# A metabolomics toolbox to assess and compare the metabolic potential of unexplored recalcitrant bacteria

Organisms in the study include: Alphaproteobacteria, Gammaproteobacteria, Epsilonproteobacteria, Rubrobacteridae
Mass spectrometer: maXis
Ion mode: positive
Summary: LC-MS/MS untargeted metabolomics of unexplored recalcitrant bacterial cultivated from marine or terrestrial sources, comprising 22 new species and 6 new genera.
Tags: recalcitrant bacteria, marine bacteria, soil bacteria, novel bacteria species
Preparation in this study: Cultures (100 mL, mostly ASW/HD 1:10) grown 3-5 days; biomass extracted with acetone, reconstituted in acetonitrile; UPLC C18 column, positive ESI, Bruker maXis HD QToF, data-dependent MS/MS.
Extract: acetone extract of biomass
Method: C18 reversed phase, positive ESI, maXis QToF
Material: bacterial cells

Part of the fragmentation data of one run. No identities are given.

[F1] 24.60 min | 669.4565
307.2635 <2>; 309.2802 <3>; 634.4378 <3>; 634.9373 <2>; 669.4551 <100>

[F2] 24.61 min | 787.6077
787.6064 <100>

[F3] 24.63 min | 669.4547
81.0692 <1>; 307.2634 <2>; 308.2669 <1>; 309.2787 <3>; 310.2820 <1>; 634.4337 <1>; 634.9346 <1>; 667.5433 <1>; 669.4547 <100>

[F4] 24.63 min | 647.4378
95.0855 <1>; 307.2630 <2>; 309.2795 <2>; 310.2834 <1>; 647.4420 <100>

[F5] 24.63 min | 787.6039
787.6059 <100>

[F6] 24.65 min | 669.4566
95.0857 <1>; 307.2646 <3>; 308.2670 <1>; 309.2792 <4>; 310.2828 <1>; 667.5497 <1>; 669.4556 <100>

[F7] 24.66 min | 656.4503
283.2633 <3>; 307.2621 <2>; 309.2780 <2>; 625.4285 <2>; 656.4473 <100>

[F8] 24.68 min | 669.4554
95.0854 <1>; 307.2642 <3>; 308.2684 <1>; 309.2796 <4>; 310.2828 <1>; 667.5461 <1>; 669.4552 <100>

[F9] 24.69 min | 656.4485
283.2637 <2>; 307.2635 <2>; 656.4474 <100>

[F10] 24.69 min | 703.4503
90.9767 <5>; 226.9518 <7>; 362.9261 <4>; 669.4554 <100>; 669.9567 <79>; 670.4589 <31>; 670.9585 <10>; 671.4637 <4>; 701.4849 <4>

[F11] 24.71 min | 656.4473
283.2638 <3>; 307.2647 <2>; 309.2800 <1>; 656.4469 <100>

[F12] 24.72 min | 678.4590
281.2463 <4>; 309.2800 <5>; 647.4428 <10>; 647.9439 <5>; 678.4611 <100>

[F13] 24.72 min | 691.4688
307.2637 <3>; 309.2801 <4>; 656.4459 <5>; 656.9503 <4>; 657.4495 <2>; 691.4689 <100>

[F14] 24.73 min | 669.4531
95.0861 <1>; 307.2639 <3>; 308.2675 <1>; 309.2792 <5>; 310.2842 <1>; 667.5445 <1>; 669.4552 <100>

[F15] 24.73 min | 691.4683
307.2640 <3>; 309.2790 <4>; 310.2837 <1>; 656.4461 <2>; 656.9509 <2>; 689.5107 <1>; 691.4690 <100>

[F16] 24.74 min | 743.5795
226.9525 <5>; 743.5793 <100>

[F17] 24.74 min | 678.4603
309.2795 <3>; 647.4436 <5>; 647.9468 <3>; 678.4606 <100>

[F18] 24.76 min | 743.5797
226.9523 <3>; 743.5789 <100>

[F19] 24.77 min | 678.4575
283.2646 <2>; 647.4402 <3>; 678.4613 <100>

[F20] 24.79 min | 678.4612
283.2631 <3>; 647.4431 <3>; 678.4597 <100>

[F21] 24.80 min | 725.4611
691.4678 <100>; 691.9689 <74>; 692.4703 <33>; 692.9727 <10>; 693.4742 <5>

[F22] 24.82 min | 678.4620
283.2637 <3>; 307.2643 <2>; 678.4590 <100>

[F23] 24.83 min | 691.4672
81.0700 <1>; 307.2639 <4>; 308.2668 <1>; 309.2789 <5>; 310.2829 <1>; 691.4677 <100>

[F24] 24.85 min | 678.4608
283.2638 <3>; 307.2634 <2>; 678.4608 <100>

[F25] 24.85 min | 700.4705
226.9519 <7>; 669.4576 <7>; 669.9579 <5>; 700.4741 <100>

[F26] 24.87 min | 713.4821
309.2802 <4>; 678.4589 <6>; 713.4819 <100>

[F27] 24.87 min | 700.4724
226.9519 <9>; 362.9285 <8>; 669.4578 <9>; 700.4735 <100>

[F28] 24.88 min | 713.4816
307.2628 <2>; 309.2795 <3>; 678.4609 <2>; 678.9617 <2>; 713.4819 <100>

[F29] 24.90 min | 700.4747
226.9511 <6>; 669.4579 <5>; 700.4728 <100>

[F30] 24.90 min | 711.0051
95.0859 <14>; 307.2639 <66>; 308.2687 <14>; 309.2789 <100>; 310.2825 <15>; 708.4919 <13>; 709.4758 <19>; 711.0021 <17>
